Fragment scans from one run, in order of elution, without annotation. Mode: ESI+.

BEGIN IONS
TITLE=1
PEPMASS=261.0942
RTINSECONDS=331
127.1106 50
145.0984 55
172.9773 50
173.1133 50
186.9666 55
189.1655 52
207.0631 63
227.1601 87
240.0953 60
259.2823 100
END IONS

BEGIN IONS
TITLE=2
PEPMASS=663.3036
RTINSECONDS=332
165.0608 39
224.1054 41
337.1007 80
338.1132 67
349.1934 100
365.1286 98
453.2451 45
526.3080 41
607.3931 74
619.3414 42
END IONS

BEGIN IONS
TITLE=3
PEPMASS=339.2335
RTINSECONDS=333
101.0223 4
105.0706 4
149.0915 4
163.0758 10
223.1152 5
295.2297 4
303.1805 4
307.1468 4
337.1035 100
337.2328 24
END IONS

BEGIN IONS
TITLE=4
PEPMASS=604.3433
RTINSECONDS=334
226.1157 11
227.1273 32
261.1082 25
365.1330 100
366.1321 13
373.1012 10
399.2325 12
415.2210 12
551.3317 11
569.3303 26
END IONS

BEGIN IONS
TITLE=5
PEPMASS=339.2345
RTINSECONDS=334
122.0701 6
136.9167 4
163.0753 8
169.0981 4
274.1337 4
295.6912 4
297.1905 4
308.7832 4
320.2668 4
337.1042 100
END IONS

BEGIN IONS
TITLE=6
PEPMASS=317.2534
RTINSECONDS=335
105.0311 49
106.0368 15
149.0579 100
150.0634 31
177.0913 27
202.1355 10
245.2304 16
279.2255 12
297.2991 21
315.2238 13
END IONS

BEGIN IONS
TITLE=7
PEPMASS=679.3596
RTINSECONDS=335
208.1236 5
263.2338 21
337.1021 56
337.2750 6
338.1086 11
355.2794 5
365.1338 100
366.1356 27
366.1837 5
377.1832 7
END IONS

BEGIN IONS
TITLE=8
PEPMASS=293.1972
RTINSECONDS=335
108.0777 38
151.1121 100
166.0881 58
223.1308 58
251.1226 40
259.2035 45
274.2288 37
275.1971 49
277.2141 63
291.1546 40
END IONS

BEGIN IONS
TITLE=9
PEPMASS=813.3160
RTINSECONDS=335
108.0525 61
115.0567 59
167.0848 86
195.1221 64
251.1810 100
311.1245 66
432.2341 96
810.3963 73
810.4699 71
811.4491 73
END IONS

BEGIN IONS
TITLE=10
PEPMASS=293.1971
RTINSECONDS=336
151.1105 100
152.1134 47
177.1256 47
179.1422 27
247.2032 48
257.1888 31
268.0093 28
275.1929 30
277.2115 29
291.1875 31
END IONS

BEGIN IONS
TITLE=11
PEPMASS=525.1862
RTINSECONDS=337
222.1303 100
279.2164 54
313.1972 50
359.1669 50
367.1878 50
385.2142 50
410.7335 50
441.3419 58
508.3430 50
523.2753 56
END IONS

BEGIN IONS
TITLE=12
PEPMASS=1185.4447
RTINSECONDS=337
444.2557 40
503.2697 45
563.3047 47
825.3586 100
826.3484 38
885.3871 62
945.4039 44
946.4063 44
1006.4317 46
1181.5442 47
END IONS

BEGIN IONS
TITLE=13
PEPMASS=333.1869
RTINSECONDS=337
105.0319 26
110.1082 4
141.1257 5
149.0589 100
150.0619 13
151.0628 5
279.2282 10
297.2383 4
315.1892 7
331.1900 7
END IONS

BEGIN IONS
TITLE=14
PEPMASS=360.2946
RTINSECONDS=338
104.0691 24
105.0324 19
106.0364 4
122.0801 10
163.0741 100
164.0774 14
342.2977 4
END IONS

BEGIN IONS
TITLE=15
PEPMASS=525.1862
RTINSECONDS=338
92.0680 42
127.1086 45
147.1149 56
149.0577 71
253.1400 71
261.1056 42
323.1769 42
373.1477 53
473.3534 44
522.3369 100
END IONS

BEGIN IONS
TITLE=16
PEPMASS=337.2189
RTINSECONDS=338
149.0577 56
173.1397 53
181.0848 100
182.0814 56
211.0740 53
282.1879 53
293.0274 56
317.2003 67
321.3126 67
335.2180 91
END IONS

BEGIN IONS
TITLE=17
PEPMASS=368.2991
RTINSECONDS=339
106.0865 19
165.0661 10
171.1363 15
175.1072 10
209.1172 11
307.2609 100
319.2145 11
365.1413 23
366.1360 98
366.2326 12
END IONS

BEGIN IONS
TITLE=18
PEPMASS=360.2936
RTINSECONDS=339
104.0681 10
105.0317 30
163.0737 100
164.0779 10
END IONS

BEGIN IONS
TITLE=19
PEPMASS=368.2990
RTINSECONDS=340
141.0322 6
153.0845 5
188.1047 8
252.1781 6
279.2296 9
286.1591 6
307.2604 33
308.2670 7
351.2505 6
366.1364 100
END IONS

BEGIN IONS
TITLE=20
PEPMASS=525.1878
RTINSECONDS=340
157.0880 59
163.0415 69
225.1484 51
261.2274 51
304.1055 51
319.2143 51
332.1989 49
365.1414 100
424.1418 53
507.3331 61
END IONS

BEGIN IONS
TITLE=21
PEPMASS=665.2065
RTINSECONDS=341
135.0873 12
149.1303 10
337.1050 91
337.2401 11
338.1006 21
351.1196 100
351.1897 15
352.1225 18
365.1320 20
366.1425 19
END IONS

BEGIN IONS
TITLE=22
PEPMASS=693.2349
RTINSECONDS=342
105.0324 15
199.1473 10
231.0965 10
244.1013 10
351.1185 63
352.1269 16
365.1347 100
366.1358 47
376.1217 10
389.1573 10
END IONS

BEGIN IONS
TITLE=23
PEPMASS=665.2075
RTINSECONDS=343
119.0835 14
141.0676 9
321.1636 9
337.1032 77
338.1059 19
351.1171 100
352.1213 45
365.1293 17
395.2779 12
467.3076 9
END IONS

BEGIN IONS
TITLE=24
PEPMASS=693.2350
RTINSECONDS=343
351.1173 51
352.1175 12
365.1353 100
366.1364 13
367.1396 10
381.1004 13
381.2285 13
534.7707 9
677.3690 9
690.3668 10
END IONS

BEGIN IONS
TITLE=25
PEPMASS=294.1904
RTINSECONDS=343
111.0846 77
112.0317 100
117.0680 65
123.1179 60
158.9850 65
187.1434 60
233.1502 57
255.0212 57
267.0564 57
277.2148 82
END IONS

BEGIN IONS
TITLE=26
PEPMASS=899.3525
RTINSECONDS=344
184.0699 79
207.1179 72
208.1234 77
272.2178 88
277.1935 79
296.2931 81
316.1827 86
317.1838 100
498.7601 70
617.0697 67
END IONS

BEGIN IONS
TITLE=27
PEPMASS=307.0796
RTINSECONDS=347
109.0269 8
153.0913 15
163.0737 34
165.0890 11
179.1031 10
193.1182 8
245.1885 12
263.1978 12
291.1940 100
292.1964 11
END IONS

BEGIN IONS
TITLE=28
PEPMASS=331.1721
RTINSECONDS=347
105.0013 4
105.0318 30
109.0634 5
123.0804 8
149.0581 100
150.0603 19
165.1222 4
201.1078 4
217.1911 5
289.1450 6
END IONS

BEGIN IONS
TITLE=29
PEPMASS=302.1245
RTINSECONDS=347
105.0320 33
106.0342 9
156.0904 4
161.0901 3
163.0740 100
164.0768 11
165.0788 5
257.2294 4
269.1692 4
281.1532 3
END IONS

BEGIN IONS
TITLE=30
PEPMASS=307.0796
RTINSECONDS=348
105.0297 17
153.0889 25
163.0729 100
164.0781 23
165.0882 34
171.1026 16
179.1061 44
245.1882 21
263.1999 40
291.1929 97
END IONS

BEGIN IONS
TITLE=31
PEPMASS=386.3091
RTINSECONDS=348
104.0697 100
122.0782 43
156.0754 33
159.1154 29
163.0731 30
255.1609 29
287.1655 30
337.2475 31
349.2235 29
368.3163 58
END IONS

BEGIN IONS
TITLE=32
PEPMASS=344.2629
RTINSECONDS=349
95.0563 6
105.0322 30
106.0449 19
110.0686 5
163.0736 100
164.0782 7
168.0526 5
173.0929 5
223.0885 5
283.2602 6
END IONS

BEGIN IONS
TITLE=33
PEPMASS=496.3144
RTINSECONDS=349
104.1051 60
105.1081 21
124.9971 73
149.0915 14
184.0702 100
310.1472 14
337.0177 14
337.1011 20
348.2453 16
478.3279 24
END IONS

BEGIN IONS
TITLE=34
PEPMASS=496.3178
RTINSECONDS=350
98.9830 17
104.1067 53
124.9986 40
166.0599 8
184.0723 100
313.2689 9
463.3326 8
478.3285 37
479.3303 10
480.3185 8
END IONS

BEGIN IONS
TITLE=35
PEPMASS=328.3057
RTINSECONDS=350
105.0319 6
149.0594 17
275.1947 5
280.3004 7
285.2731 5
286.2773 5
292.2953 10
310.3079 100
311.3114 27
312.3156 6
END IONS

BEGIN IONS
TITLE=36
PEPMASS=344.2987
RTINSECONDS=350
105.0320 39
106.0839 9
163.0735 100
164.0762 23
166.0894 5
211.0652 5
283.2587 18
284.2635 13
326.6852 6
342.2940 7
END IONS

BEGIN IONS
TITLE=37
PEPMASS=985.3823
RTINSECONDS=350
188.1430 39
193.0008 41
303.2072 45
363.2326 45
423.2686 54
524.1534 41
625.2864 64
671.4497 100
672.4733 61
865.3845 41
END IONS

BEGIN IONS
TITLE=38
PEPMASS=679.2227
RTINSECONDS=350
105.0325 3
132.0773 4
149.0600 4
150.0618 4
163.0734 4
337.1025 42
338.1065 13
365.1341 100
366.1359 15
366.1905 4
END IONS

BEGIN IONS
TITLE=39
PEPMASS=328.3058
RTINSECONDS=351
109.1006 5
149.0590 7
152.1145 5
239.2376 4
280.2969 16
285.2762 5
291.2261 3
292.3000 6
310.3083 100
311.3134 35
END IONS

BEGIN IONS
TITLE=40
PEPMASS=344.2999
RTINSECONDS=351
105.0324 54
106.0353 10
109.1008 7
121.0311 6
163.0739 100
164.0784 20
213.1266 7
283.2592 12
284.0710 8
326.3079 6
END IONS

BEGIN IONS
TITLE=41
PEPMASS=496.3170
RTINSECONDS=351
124.9957 89
167.1106 59
184.0723 100
196.1150 82
261.1086 75
261.1889 57
291.1956 93
293.2049 82
351.2235 59
479.3062 75
END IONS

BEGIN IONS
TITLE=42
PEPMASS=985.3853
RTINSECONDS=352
173.1317 93
195.1153 100
221.1257 89
237.1667 74
363.2366 78
505.2505 65
565.2656 80
671.4507 91
672.4651 65
905.4230 65
END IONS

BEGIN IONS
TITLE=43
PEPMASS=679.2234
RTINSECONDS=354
197.0143 3
335.1886 3
337.1021 100
337.1937 3
338.1061 14
338.2638 4
339.1090 5
365.1347 81
366.1380 15
END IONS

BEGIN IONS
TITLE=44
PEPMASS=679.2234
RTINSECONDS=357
337.1026 100
338.1073 24
339.1104 4
365.1332 72
366.1366 27
367.1378 4
END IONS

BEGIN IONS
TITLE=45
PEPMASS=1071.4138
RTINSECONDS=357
145.1009 67
181.1006 47
389.2504 65
479.8764 47
592.2794 60
652.3245 45
711.3324 100
712.3370 47
1066.5210 58
1068.5358 57
END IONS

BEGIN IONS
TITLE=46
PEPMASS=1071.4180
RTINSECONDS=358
167.0808 49
221.1329 47
233.1298 43
248.9930 43
449.2673 100
651.3104 69
652.3293 45
1011.4238 44
1067.5134 61
1068.5184 51
END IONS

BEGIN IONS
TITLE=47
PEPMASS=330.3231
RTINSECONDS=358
105.0323 32
149.0577 100
150.0608 14
205.1910 5
209.0997 5
284.3256 5
292.2039 5
312.3253 49
313.1865 7
313.3283 15
END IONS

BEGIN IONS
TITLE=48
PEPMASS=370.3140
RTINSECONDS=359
101.0583 22
106.0470 25
183.1384 46
209.9718 25
251.2312 34
254.1172 27
309.2761 100
351.1936 24
353.2637 39
368.2855 50
END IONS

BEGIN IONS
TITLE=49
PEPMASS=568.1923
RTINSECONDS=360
105.0323 30
149.0585 100
150.0611 10
193.0839 63
194.0867 5
341.1012 55
342.1033 11
385.1331 3
386.1304 4
END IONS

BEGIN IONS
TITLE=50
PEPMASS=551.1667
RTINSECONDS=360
105.0317 41
149.0582 100
150.0609 15
163.0694 8
193.0831 41
194.0873 8
337.1031 7
341.0950 10
385.1308 9
549.3458 10
END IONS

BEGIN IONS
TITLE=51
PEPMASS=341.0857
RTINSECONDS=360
95.0855 7
105.0324 35
106.0348 9
137.0937 5
149.0564 6
163.0738 100
164.0772 13
241.2461 6
280.2541 6
339.1141 9
END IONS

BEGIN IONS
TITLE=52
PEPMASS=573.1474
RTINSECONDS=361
105.0299 20
143.1083 23
149.0572 22
150.0593 26
261.1052 21
337.1054 48
343.1113 24
365.1346 100
366.1384 32
570.3508 18
END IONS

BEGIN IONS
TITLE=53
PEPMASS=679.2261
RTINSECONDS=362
149.0583 6
163.0725 6
337.1026 48
337.2021 5
338.1066 11
364.2276 4
365.1344 100
366.1352 28
367.1377 7
411.2982 4
END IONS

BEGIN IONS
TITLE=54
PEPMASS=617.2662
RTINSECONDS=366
160.9928 100
163.0757 90
177.0886 87
229.0733 72
273.1604 85
438.3505 97
446.2110 79
450.2331 72
583.3436 74
600.4087 74
END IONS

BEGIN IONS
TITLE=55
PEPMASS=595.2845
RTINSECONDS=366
105.0328 32
123.0447 23
163.0721 16
177.0903 100
273.1675 56
274.1721 22
377.1922 93
401.2161 78
402.2113 22
473.2737 26
END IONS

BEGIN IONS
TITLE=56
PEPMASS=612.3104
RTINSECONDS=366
105.0312 31
163.0726 20
177.0892 100
178.0897 21
273.1684 29
365.1514 23
377.1944 57
401.2155 31
473.2759 25
595.3088 23
END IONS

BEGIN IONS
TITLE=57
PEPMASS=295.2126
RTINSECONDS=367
125.0928 10
135.1151 13
151.1111 25
161.1330 12
163.1451 10
231.2077 20
249.2198 10
259.2036 16
277.2144 100
278.2172 25
END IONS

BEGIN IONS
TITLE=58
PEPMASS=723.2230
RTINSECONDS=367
163.0730 4
381.1082 100
382.1107 20
383.1094 11
END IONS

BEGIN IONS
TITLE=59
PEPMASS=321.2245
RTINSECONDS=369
105.0278 60
111.0804 69
113.0948 69
135.1197 71
137.0237 60
161.1406 60
165.1299 63
199.9479 66
245.2259 94
263.2359 100
END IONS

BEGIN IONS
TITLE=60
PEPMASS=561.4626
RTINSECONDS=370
109.1020 49
227.1261 59
261.1060 51
291.1910 49
293.2072 100
365.1410 81
383.2058 67
480.4778 35
527.3215 42
543.4740 35
END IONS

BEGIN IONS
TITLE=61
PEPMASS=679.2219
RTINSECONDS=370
337.1029 53
337.1988 4
338.1035 18
343.2178 4
365.1344 100
366.1358 24
367.1415 9
END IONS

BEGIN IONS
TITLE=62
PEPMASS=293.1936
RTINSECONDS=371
125.0942 12
149.1303 15
151.1089 34
165.1265 16
231.2064 30
241.1977 13
259.2049 16
260.2067 13
277.2137 100
278.2194 18
END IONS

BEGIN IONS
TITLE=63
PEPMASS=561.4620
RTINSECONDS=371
95.0854 67
109.1017 55
135.1128 41
182.1081 45
261.1032 61
291.1833 53
324.2354 44
384.3086 44
543.4740 100
559.3152 50
END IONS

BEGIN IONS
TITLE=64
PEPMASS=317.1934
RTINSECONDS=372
105.0323 39
106.0376 25
125.0980 13
149.0582 100
150.0602 18
167.1406 22
177.0888 15
207.1695 13
245.2221 29
263.2346 45
END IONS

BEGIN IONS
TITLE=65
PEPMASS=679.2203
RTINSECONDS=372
105.0312 3
319.1931 5
337.1018 51
337.1985 5
338.1063 9
365.1331 100
366.1349 21
367.1393 4
END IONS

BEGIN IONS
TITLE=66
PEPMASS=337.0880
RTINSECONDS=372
163.0797 15
242.1207 18
261.1054 20
295.1624 19
318.2100 15
319.2784 15
333.1455 15
335.1219 100
335.1852 19
335.3191 15
END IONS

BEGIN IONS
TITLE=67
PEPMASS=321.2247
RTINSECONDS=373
97.1025 61
115.0100 55
135.1224 52
137.1310 86
151.0742 55
260.9416 55
263.2382 100
264.2371 61
266.9981 57
282.1242 61
END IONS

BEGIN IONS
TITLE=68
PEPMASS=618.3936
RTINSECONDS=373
94.0634 13
138.0876 18
321.2368 46
337.1018 13
420.3364 11
438.3549 100
439.3597 28
440.3567 12
456.3690 14
600.4120 25
END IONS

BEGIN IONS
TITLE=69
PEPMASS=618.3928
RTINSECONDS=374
120.0819 10
138.0900 13
321.2434 19
337.1061 17
420.3448 13
438.3545 100
439.3564 22
456.3669 20
585.4138 11
600.4099 47
END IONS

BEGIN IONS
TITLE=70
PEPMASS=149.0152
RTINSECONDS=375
91.0522 27
93.0301 19
105.0312 100
106.0307 40
121.0259 81
126.9685 20
130.0041 20
130.9738 22
132.9425 24
133.0961 21
END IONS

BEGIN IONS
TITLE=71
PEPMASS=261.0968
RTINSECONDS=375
97.0673 36
109.1002 43
119.0859 30
175.1468 50
177.1628 31
183.1669 36
235.0822 34
245.2257 100
255.7269 34
259.2521 31
END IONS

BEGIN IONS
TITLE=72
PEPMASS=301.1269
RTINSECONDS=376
157.1156 54
177.0919 70
184.0532 46
227.0267 52
238.2263 58
242.1424 56
245.0740 100
267.1509 86
269.1629 50
285.2733 52
END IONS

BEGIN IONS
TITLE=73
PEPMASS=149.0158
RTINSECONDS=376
105.0319 50
106.0325 17
107.0280 22
107.0856 21
112.9892 18
115.0228 26
121.0279 100
122.0319 21
130.0040 28
END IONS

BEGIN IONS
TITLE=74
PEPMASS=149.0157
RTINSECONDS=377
92.9975 3
105.0314 16
106.0369 5
111.0447 3
121.0271 100
122.0308 6
END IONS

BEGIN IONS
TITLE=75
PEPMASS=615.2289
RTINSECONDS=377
145.0988 4
227.1285 4
227.1988 5
301.1392 22
337.1028 100
337.2332 3
338.1054 35
339.1093 5
357.8424 3
END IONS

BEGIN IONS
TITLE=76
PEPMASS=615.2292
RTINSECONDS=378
109.1010 17
227.2010 15
319.2229 18
337.1029 100
338.1109 25
356.1713 11
407.3005 15
595.3994 18
596.4073 15
612.4601 12
END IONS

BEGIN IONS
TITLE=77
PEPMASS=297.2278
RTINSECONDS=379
109.0997 34
127.1111 17
135.1151 17
137.1307 16
155.1416 24
169.1207 64
209.1501 19
257.2477 18
279.2286 100
280.2342 15
END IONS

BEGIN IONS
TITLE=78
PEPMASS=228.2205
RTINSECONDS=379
101.9557 34
109.0978 39
115.0548 33
124.0862 43
139.1077 36
149.0546 61
171.1026 41
186.9552 34
195.1120 100
204.1134 44
END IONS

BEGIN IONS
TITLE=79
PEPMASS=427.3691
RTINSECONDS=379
324.3240 100
325.3263 14
END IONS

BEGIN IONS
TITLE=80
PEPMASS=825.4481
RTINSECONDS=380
111.0449 11
125.0935 16
227.1275 61
228.1304 15
245.1369 100
313.2732 83
341.2651 19
483.3688 66
501.3726 17
502.3911 22
END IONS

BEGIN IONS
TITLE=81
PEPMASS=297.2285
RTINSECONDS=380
109.1000 30
123.1150 39
127.1099 29
153.1255 24
169.1210 100
170.1254 22
209.1527 24
261.2183 29
279.2302 76
280.2309 31
END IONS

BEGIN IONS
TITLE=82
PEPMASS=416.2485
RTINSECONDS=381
95.0466 5
133.0857 10
151.0950 25
164.0793 5
225.1571 4
271.1579 6
319.2823 100
320.2817 19
337.3098 6
399.1119 4
END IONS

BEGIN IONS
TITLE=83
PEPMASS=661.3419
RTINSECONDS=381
243.1054 10
261.0540 8
317.2071 12
337.1021 10
365.1338 100
366.1331 41
367.1453 16
404.2281 8
499.2489 12
658.5040 10
END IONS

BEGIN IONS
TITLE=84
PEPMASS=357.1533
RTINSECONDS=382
105.0321 42
119.0476 18
163.0735 100
177.0907 33
178.0873 7
183.1317 6
263.2364 5
338.3370 9
339.3370 6
354.2682 6
END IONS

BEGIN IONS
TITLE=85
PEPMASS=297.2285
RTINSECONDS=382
121.0985 4
141.1260 10
169.1567 21
170.1607 5
183.1357 100
184.1406 12
251.2350 51
252.2370 14
257.2437 5
279.2315 12
END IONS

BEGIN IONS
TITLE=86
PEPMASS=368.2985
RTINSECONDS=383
106.0848 100
172.9774 6
189.1178 6
227.1274 8
307.2634 31
308.2597 9
327.1926 22
345.2016 6
350.3111 12
366.1352 59
END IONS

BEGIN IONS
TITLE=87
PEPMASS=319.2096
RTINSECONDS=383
93.0818 34
111.0784 38
150.0569 38
199.1447 41
254.2441 39
255.9429 38
261.1055 41
285.2049 43
293.1055 38
317.2124 100
END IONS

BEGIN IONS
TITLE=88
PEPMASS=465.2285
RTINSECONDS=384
133.1041 5
223.2045 6
242.1610 5
248.9463 5
257.1244 5
316.2166 5
385.2895 100
386.2932 17
419.1819 5
463.3003 11
END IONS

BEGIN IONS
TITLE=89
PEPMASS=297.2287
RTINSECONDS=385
135.1150 24
153.1241 88
183.1364 28
233.2232 19
243.2098 30
251.2332 38
257.2450 39
261.2197 29
279.2303 100
280.2335 22
END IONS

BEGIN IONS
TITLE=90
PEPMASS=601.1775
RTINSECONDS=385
133.0822 19
163.0695 35
261.1115 23
271.2693 19
319.2238 29
365.1342 100
366.1354 45
422.3588 30
584.4136 19
593.9164 27
END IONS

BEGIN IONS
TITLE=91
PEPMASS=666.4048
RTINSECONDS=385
124.9976 36
133.0845 18
184.0722 100
214.2340 14
243.1467 14
365.1380 42
366.1320 18
367.1446 17
385.2690 14
659.9604 15
END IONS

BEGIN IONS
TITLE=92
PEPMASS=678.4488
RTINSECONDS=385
133.0870 7
163.0759 8
291.2242 6
337.1028 42
338.0990 6
365.1339 100
366.1356 24
379.1497 11
661.4474 16
662.4565 5
END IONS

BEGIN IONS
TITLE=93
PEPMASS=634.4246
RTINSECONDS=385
135.0759 38
221.1409 33
319.2204 43
320.2214 39
337.1033 96
338.1035 32
365.1315 33
491.2820 29
617.4232 100
618.4277 70
END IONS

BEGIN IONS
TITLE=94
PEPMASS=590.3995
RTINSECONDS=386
133.0849 21
177.1093 17
211.1260 15
247.2015 15
335.2551 21
447.2566 17
555.3915 17
573.3971 100
574.4019 60
575.3975 15
END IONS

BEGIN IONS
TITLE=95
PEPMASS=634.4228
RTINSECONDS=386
121.0630 33
133.0829 57
134.0888 35
337.1040 64
337.2370 31
338.1043 60
365.1314 55
472.3807 36
617.4257 100
618.4260 43
END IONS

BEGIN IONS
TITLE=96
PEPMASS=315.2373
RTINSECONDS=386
105.0318 28
109.0989 10
121.0964 10
149.0584 100
150.0624 16
177.0877 10
205.1967 17
261.2188 13
279.2268 11
297.2390 11
END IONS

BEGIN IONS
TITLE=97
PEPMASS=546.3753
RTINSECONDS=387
133.0838 13
177.1093 15
245.1519 11
264.1666 10
291.2271 37
337.1029 18
403.2299 35
529.3713 100
530.3741 54
531.3751 11
END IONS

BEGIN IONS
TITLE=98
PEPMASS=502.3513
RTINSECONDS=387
177.1098 24
209.1168 16
221.1312 16
247.1354 12
291.2263 22
297.1702 14
359.2040 66
485.3465 100
486.3469 40
487.3461 18
END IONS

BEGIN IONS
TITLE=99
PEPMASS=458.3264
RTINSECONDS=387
133.0865 11
209.1162 10
227.1293 15
291.2332 10
315.1794 100
316.1828 15
335.2538 13
441.3221 73
442.3212 28
449.7692 8
END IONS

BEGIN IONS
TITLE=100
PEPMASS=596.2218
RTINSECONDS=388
105.0328 56
149.0583 56
150.0606 12
163.0732 100
164.0757 18
193.0841 53
221.1151 21
297.2389 10
341.1014 44
369.1324 10
END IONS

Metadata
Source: Homo sapiens
Instrument: maXis
Material: skin swab
Title: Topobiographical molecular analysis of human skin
